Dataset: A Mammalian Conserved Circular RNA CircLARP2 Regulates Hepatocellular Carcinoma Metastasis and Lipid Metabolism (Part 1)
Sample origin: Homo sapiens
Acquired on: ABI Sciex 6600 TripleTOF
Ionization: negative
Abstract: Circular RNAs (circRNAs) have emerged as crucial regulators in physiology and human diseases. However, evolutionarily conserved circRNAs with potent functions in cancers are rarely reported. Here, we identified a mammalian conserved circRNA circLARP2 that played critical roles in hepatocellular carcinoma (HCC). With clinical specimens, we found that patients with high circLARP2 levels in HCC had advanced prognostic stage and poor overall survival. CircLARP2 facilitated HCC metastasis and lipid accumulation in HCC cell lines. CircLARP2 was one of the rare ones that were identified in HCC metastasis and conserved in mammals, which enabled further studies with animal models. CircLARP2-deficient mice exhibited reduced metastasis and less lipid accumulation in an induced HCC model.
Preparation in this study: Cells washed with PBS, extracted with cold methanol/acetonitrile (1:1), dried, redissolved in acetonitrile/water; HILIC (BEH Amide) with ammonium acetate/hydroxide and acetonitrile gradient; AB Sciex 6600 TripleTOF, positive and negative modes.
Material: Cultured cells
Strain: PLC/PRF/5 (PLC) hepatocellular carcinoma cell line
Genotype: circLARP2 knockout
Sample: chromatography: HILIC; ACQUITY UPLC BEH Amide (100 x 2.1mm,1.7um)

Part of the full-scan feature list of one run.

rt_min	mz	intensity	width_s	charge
0.38	148.038	9.3e2	6	-
0.39	273.043	7.2e3	4	-
0.39	481.295	4.6e3	3	1
0.39	424.176	4.6e3	5	1
0.39	667.069	1.8e3	3	-
0.39	402.234	1.4e3	3	-
0.39	135.044	1.2e3	9	-
0.40	250.144	6.3e3	4	-
0.40	410.158	5.1e3	4	-
0.40	469.284	4.8e3	3	-
0.40	226.016	4.4e3	5	-
0.40	328.184	3.5e3	3	-
0.40	417.210	3.2e3	3	-
0.40	346.035	2.9e3	5	1
0.40	416.040	2.9e3	9	-
0.40	377.236	2.8e3	3	-
0.40	185.153	2.7e3	4	-
0.40	315.136	2.6e3	3	-
0.40	432.279	2.1e3	3	-
0.40	279.126	1.6e3	3	-
0.40	158.125	1.4e3	3	-
0.40	338.141	1.3e3	4	-
0.42	212.004	8.4e3	9	1
0.42	673.358	1.8e3	3	-
0.43	212.001	7.7e3	5	1
0.43	298.156	7.2e3	3	-
0.43	287.145	5.7e3	2	-
0.43	134.895	1.4e3	7	-
0.43	915.591	1.3e3	2	-
0.44	226.981	7.4e3	3	-
0.44	699.487	2.3e3	3	-
0.44	495.330	1.4e3	3	-
0.44	596.333	1.3e3	5	-
0.45	459.324	5.9e3	5	1
0.45	112.639	5.2e3	6	-
0.45	280.135	2.9e3	3	-
0.45	69.401	1.0e3	5	-
0.46	283.109	5.7e3	8	1
0.46	401.882	4.5e3	4	-
0.46	114.990	2.6e3	5	-
0.46	585.218	2.5e3	4	-
0.46	643.410	1.4e3	3	-
0.46	183.002	1.2e3	4	-
0.46	136.891	9.8e2	6	-
0.47	205.158	7.3e3	3	-
0.47	68.787	5.6e3	7	-
0.47	449.291	2.9e3	5	-
0.47	655.423	2.8e3	3	-
0.47	134.863	2.4e3	5	-
0.47	529.296	2.3e3	5	-
0.47	439.269	2.2e3	5	-
0.47	404.264	1.9e3	4	-
0.47	508.282	1.9e3	7	-
0.47	384.936	1.7e3	5	-
0.47	346.172	1.4e3	4	-
0.47	123.901	1.2e3	17	-
0.47	207.138	1.2e3	4	-
0.47	125.897	1.1e3	3	-
0.48	390.241	8.4e3	3	-
0.48	434.264	7.4e3	3	-
0.48	153.023	6.7e3	7	-
0.48	301.164	5.5e3	4	-
0.48	223.025	4.9e3	3	-
0.48	242.013	4.3e3	5	-
0.48	580.340	3.8e3	7	-
0.48	188.985	3.8e3	5	-
0.48	132.048	2.2e3	5	-
0.48	128.050	2.1e3	6	-
0.48	666.061	2.1e3	8	-
0.48	118.903	2.0e3	4	-
0.48	281.131	1.9e3	3	-
0.48	280.987	1.7e3	3	-
0.48	116.907	1.7e3	4	-
0.49	319.229	2.9e3	3	-
0.49	100.932	2.9e3	3	-
0.49	522.252	1.8e3	3	-
0.49	119.946	1.7e3	3	-
0.50	291.199	8.6e3	3	-
0.50	282.383	4.0e3	4	-
0.50	199.043	3.5e3	3	-
0.50	366.267	2.8e3	4	-
0.50	186.113	2.8e3	3	-
0.50	114.935	2.7e3	7	-
0.50	391.297	2.4e3	3	-
0.51	66.959	5.8e3	4	-
0.51	96.960	5.5e3	4	-
0.51	199.008	5.0e3	4	-
0.51	227.127	4.5e3	3	-
0.51	152.035	2.6e3	6	-
0.53	144.045	5.6e3	3	-
0.53	379.215	4.5e3	5	-
0.54	539.339	8.3e3	2	-
0.54	121.029	7.4e3	3	-
0.54	467.307	7.3e3	4	-
0.54	213.185	7.1e3	4	-
0.54	483.170	6.0e3	4	-
0.54	327.234	5.8e3	2	-
0.54	79.957	5.5e3	6	-
0.54	415.319	5.0e3	3	-
0.54	110.958	4.2e3	5	-
0.54	240.127	3.9e3	3	-
0.54	463.329	3.9e3	4	-
0.54	135.046	3.7e3	4	-
0.54	183.138	3.0e3	5	-
0.54	269.211	3.0e3	4	-
0.54	207.141	2.2e3	5	-
0.54	211.133	1.7e3	4	-
0.54	228.000	1.4e3	11	-
0.55	185.153	7.0e3	4	-
0.55	233.152	2.7e3	5	-
0.55	403.307	1.8e3	6	-
0.56	700.524	6.2e3	5	1
0.56	776.558	5.7e3	4	1
0.56	802.580	4.0e3	5	-
0.56	720.498	3.7e3	4	-
0.56	840.576	2.3e3	3	-
0.56	729.537	2.0e3	3	-
0.56	833.578	1.6e3	3	-
0.56	870.551	1.5e3	4	-
0.57	847.584	7.9e3	4	1
0.57	688.494	7.5e3	3	1
0.57	768.551	5.7e3	3	-
0.57	750.539	5.5e3	6	1
0.57	804.579	4.9e3	3	-
0.57	805.577	4.2e3	4	-
0.57	690.504	3.7e3	4	-
0.57	823.576	3.3e3	6	1
0.57	726.543	3.3e3	4	-
0.57	739.517	3.1e3	6	-
0.57	795.547	3.0e3	5	1
0.57	141.017	2.9e3	8	-
0.57	830.591	2.6e3	3	-
0.57	673.494	1.8e3	3	-
0.57	758.570	1.7e3	5	-
0.57	725.519	1.4e3	6	-
0.58	509.283	6.2e3	3	-
0.58	740.520	5.2e3	4	1
0.58	390.293	3.6e3	5	-
0.58	555.274	1.8e3	4	-
0.59	888.640	3.6e3	6	-
0.59	672.500	1.9e3	5	-
0.59	686.476	1.1e3	5	-
0.59	872.636	9.2e2	4	-
0.61	61.801	3.9e3	12	-
0.61	888.632	3.4e3	3	-
0.61	860.612	2.6e3	6	-
0.61	861.598	1.8e3	3	-
0.61	914.646	1.8e3	3	1
0.61	169.097	1.3e3	3	-
0.62	301.158	2.7e3	4	-
0.62	450.091	2.6e3	3	-
0.62	552.269	1.8e3	4	1
0.62	125.900	1.2e3	6	-
0.62	445.217	1.2e3	5	-
0.63	832.628	3.8e3	4	-
0.63	689.561	3.3e3	3	-
0.63	659.511	3.1e3	3	-
0.63	62.985	2.7e3	10	-
0.63	110.957	2.3e3	7	-
0.63	726.551	1.8e3	4	-
0.63	733.546	1.7e3	3	-
0.63	250.055	1.5e3	5	-
0.63	829.612	1.5e3	3	-
0.63	939.618	9.8e2	5	-
0.64	63.993	5.5e3	7	-
0.64	759.567	2.2e3	7	-
0.64	131.059	1.9e3	5	-
0.64	221.013	1.2e3	6	-
0.65	146.966	5.3e3	19	-
0.65	325.186	2.7e3	12	-
0.65	533.455	2.2e3	4	-
0.65	164.020	1.9e3	10	-
0.65	368.244	1.7e3	7	-
0.65	369.039	9.5e2	8	-
0.66	185.027	8.4e3	7	-
0.66	187.043	7.4e3	6	-
0.66	279.231	3.1e3	7	1
0.66	134.895	3.0e3	32	-
0.66	407.277	2.7e3	11	-
0.66	393.042	2.0e3	5	-
0.66	574.078	1.9e3	5	1
0.66	273.631	1.6e3	10	-
0.66	128.017	1.6e3	3	-
0.66	495.278	1.5e3	5	-
0.66	375.243	1.5e3	11	-
0.66	116.072	1.5e3	7	-
0.66	369.895	1.2e3	4	-
0.66	254.438	1.1e3	3	-
0.66	312.175	1.1e3	7	-
0.67	204.981	6.5e3	5	-
0.67	241.218	5.9e3	8	1
0.67	253.216	4.0e3	7	-
0.67	265.009	3.4e3	4	-
0.67	256.026	3.0e3	5	-
0.67	248.971	2.6e3	26	-
0.67	340.208	2.5e3	6	-
0.67	221.010	1.7e3	7	-
0.67	765.105	1.5e3	3	-
0.67	240.129	1.2e3	6	-
0.67	100.932	1.0e3	9	-
0.68	388.251	7.4e3	5	-
0.68	213.186	3.3e3	4	-
0.68	256.031	2.4e3	7	-
0.68	269.248	2.4e3	5	-
0.68	429.014	2.2e3	7	1
0.68	375.248	1.8e3	7	1
0.68	463.376	1.5e3	8	-
0.68	152.035	1.5e3	3	-
0.68	410.232	1.3e3	5	-
0.68	259.110	1.3e3	7	-
0.68	93.034	1.1e3	5	-
0.68	295.227	1.1e3	10	-
0.69	135.045	4.6e3	27	-
0.69	265.148	3.3e3	19	-
0.69	171.012	3.0e3	7	-
0.69	96.960	2.6e3	32	-
0.69	325.181	2.6e3	8	-
0.69	138.017	2.5e3	7	-
0.69	523.104	1.4e3	9	-
0.69	232.033	1.4e3	4	-
0.69	332.076	1.0e3	13	-
0.69	465.298	9.6e2	9	-
0.71	277.182	6.9e3	3	-
0.71	195.138	6.6e3	5	1
0.71	362.233	1.8e3	3	-
0.71	278.182	1.8e3	2	-
0.71	156.995	1.6e3	5	-
0.71	351.219	1.3e3	7	-
0.71	239.060	1.2e3	9	-
0.71	487.397	1.2e3	7	-
0.71	311.293	1.1e3	7	-
0.71	166.014	9.7e2	7	-
0.71	212.004	9.6e2	13	-
0.72	185.154	6.2e3	7	1
0.72	263.022	3.9e3	12	1
0.72	539.339	2.4e3	4	-
0.72	515.431	2.1e3	3	-
0.72	227.132	1.8e3	6	-
0.72	84.951	1.5e3	8	-
0.72	250.144	1.5e3	19	-
0.72	352.217	1.3e3	5	-
0.72	419.318	1.1e3	6	-
0.72	227.995	1.0e3	7	-
0.73	192.049	2.9e3	7	-
0.73	483.166	2.8e3	8	1
0.73	144.045	2.1e3	30	-
0.73	183.004	1.6e3	13	-
0.73	391.004	1.3e3	4	-
0.74	138.019	2.7e3	26	-
0.74	183.138	2.5e3	39	-
0.74	435.344	2.1e3	7	-
0.74	351.248	1.2e3	4	-
0.75	152.036	1.8e3	34	-
0.75	386.069	1.2e3	9	-
0.75	169.123	1.2e3	8	-
0.75	146.022	9.6e2	6	-
0.76	239.126	7.9e3	9	-
0.76	294.180	2.5e3	6	-
0.76	200.176	1.2e3	5	-
0.76	297.243	1.1e3	8	-
0.77	309.168	7.0e3	13	-
0.77	196.011	2.4e3	6	-
0.77	156.640	2.2e3	5	-
0.77	357.063	1.4e3	6	-
0.77	182.046	1.4e3	5	-
0.77	240.133	1.3e3	7	-
0.77	516.432	1.3e3	7	-
0.77	269.211	1.1e3	9	-
0.78	155.106	1.1e3	7	-
0.80	219.175	1.6e3	32	-
0.80	172.040	1.1e3	9	-
0.80	136.990	9.6e2	6	-
0.81	155.062	1.9e3	23	-
0.81	146.024	1.0e3	19	-
0.82	325.179	1.3e3	7	-
0.82	831.622	9.9e2	8	-
0.83	211.057	2.8e3	8	-
0.83	165.058	1.1e3	23	-
0.84	187.013	2.8e3	16	-
0.84	439.024	1.9e3	9	-
0.84	172.141	1.3e3	3	-
0.84	151.041	1.3e3	24	-
0.84	379.213	1.2e3	16	-
0.84	180.065	1.0e3	11	-
0.84	119.975	9.7e2	7	-
0.84	766.531	9.6e2	6	1
0.85	352.036	1.7e3	21	-
0.85	297.071	1.7e3	9	-
0.85	819.518	1.3e3	14	-
0.85	393.276	1.2e3	3	-
0.85	241.218	9.8e2	9	-
0.85	209.153	9.6e2	9	-
0.86	214.031	3.8e3	17	-
0.86	453.997	1.3e3	12	-
0.86	461.213	1.1e3	4	-
0.86	289.099	1.1e3	11	-
0.87	438.025	6.3e3	15	1
0.87	391.007	1.3e3	9	-
0.89	233.153	2.8e3	39	-
0.89	411.005	2.6e3	19	-
0.89	128.050	2.3e3	18	-
0.89	117.930	1.5e3	17	-
0.89	141.018	1.3e3	18	-
0.89	207.138	1.2e3	7	-
0.89	213.149	1.0e3	13	-
0.89	123.901	9.6e2	9	-
0.89	234.157	9.4e2	8	-
0.89	122.031	9.2e2	20	-
0.90	773.537	1.7e3	9	1
0.91	365.119	2.4e3	21	-
0.91	85.029	1.5e3	8	-
0.91	281.252	9.9e2	9	-
0.91	429.185	9.5e2	7	-
0.92	351.034	6.7e3	13	-
0.93	277.018	7.2e3	24	1
0.93	277.143	6.2e3	8	1
0.93	131.061	4.9e3	19	-
0.93	128.660	2.5e3	7	-
0.93	265.145	1.9e3	9	-
0.93	163.896	1.5e3	4	-
0.93	136.890	1.3e3	8	-
0.93	339.199	1.3e3	8	-
0.93	687.542	1.2e3	10	-
0.93	375.180	1.2e3	5	-
0.94	211.061	2.7e3	4	-
0.94	235.135	1.9e3	8	-
0.94	165.894	1.9e3	23	-
0.94	297.077	1.5e3	3	-
0.94	745.547	1.2e3	8	-
0.94	375.174	1.1e3	7	-
0.95	445.222	7.3e3	10	1
0.95	378.153	1.8e3	7	-
0.95	136.893	9.8e2	9	-
0.96	182.824	7.2e3	14	-
0.96	178.843	4.1e3	6	1
0.96	375.095	3.0e3	5	-
0.96	373.100	2.6e3	6	-
0.96	196.010	1.5e3	18	-
0.96	746.526	1.2e3	6	-
0.96	393.115	1.1e3	11	-
0.96	395.084	1.1e3	6	-
0.98	76.970	1.7e3	24	-
0.98	742.538	1.6e3	19	1
0.98	63.992	1.2e3	14	-
0.98	889.640	1.1e3	21	-
0.98	748.522	9.9e2	7	-
0.98	840.506	9.6e2	4	-
1.00	178.845	3.8e3	16	1
1.00	729.082	2.5e3	9	-
1.00	297.073	2.2e3	6	-
1.00	115.077	1.4e3	4	-
1.01	184.822	3.3e3	15	-
1.01	171.101	2.0e3	6	-
1.01	230.964	1.7e3	18	-
1.01	132.046	1.0e3	3	-
1.01	129.587	3.8e3	11	-
1.01	168.103	1.3e3	12	-
1.04	309.170	2.8e3	8	1
1.04	433.145	1.6e3	24	1
1.04	232.960	1.6e3	18	-
1.04	716.530	1.1e3	5	-
1.05	417.323	2.5e3	8	1
1.05	265.145	2.0e3	7	-
1.05	128.052	1.1e3	5	-
1.05	666.062	9.7e2	16	-
1.06	166.048	9.2e2	8	-
1.07	527.072	2.2e3	9	-
1.07	339.201	1.5e3	6	-
1.07	372.066	1.4e3	8	-
1.08	273.131	9.3e2	5	-
1.09	171.105	3.0e3	7	-
1.09	470.928	1.7e3	11	-
1.09	185.118	1.3e3	11	-
1.09	888.630	1.2e3	5	-
1.09	189.010	1.2e3	20	-
1.09	687.550	1.2e3	4	-
1.09	476.943	1.0e3	5	-
1.10	135.970	3.3e3	38	-
1.10	183.067	1.3e3	7	-
1.11	165.898	1.2e3	6	-
1.11	284.263	1.1e3	7	-
1.11	164.033	1.1e3	7	-
1.13	438.030	3.4e3	3	-
1.13	472.926	2.2e3	18	-
1.13	185.156	2.0e3	11	-
1.13	149.024	1.5e3	8	-
1.13	185.013	1.1e3	13	-
1.14	159.064	3.6e3	37	-
1.14	751.066	1.7e3	7	-
1.14	213.184	1.0e3	3	-
1.15	211.058	3.1e3	18	-
1.15	265.149	1.8e3	8	-
1.15	200.002	1.1e3	5	-
1.16	377.029	1.1e3	6	-
1.16	163.038	1.0e3	6	-
1.17	180.032	4.9e3	25	-
1.17	730.090	3.7e3	33	1
1.17	455.959	2.6e3	18	-
1.17	248.974	2.5e3	14	-
1.17	458.957	1.4e3	15	-
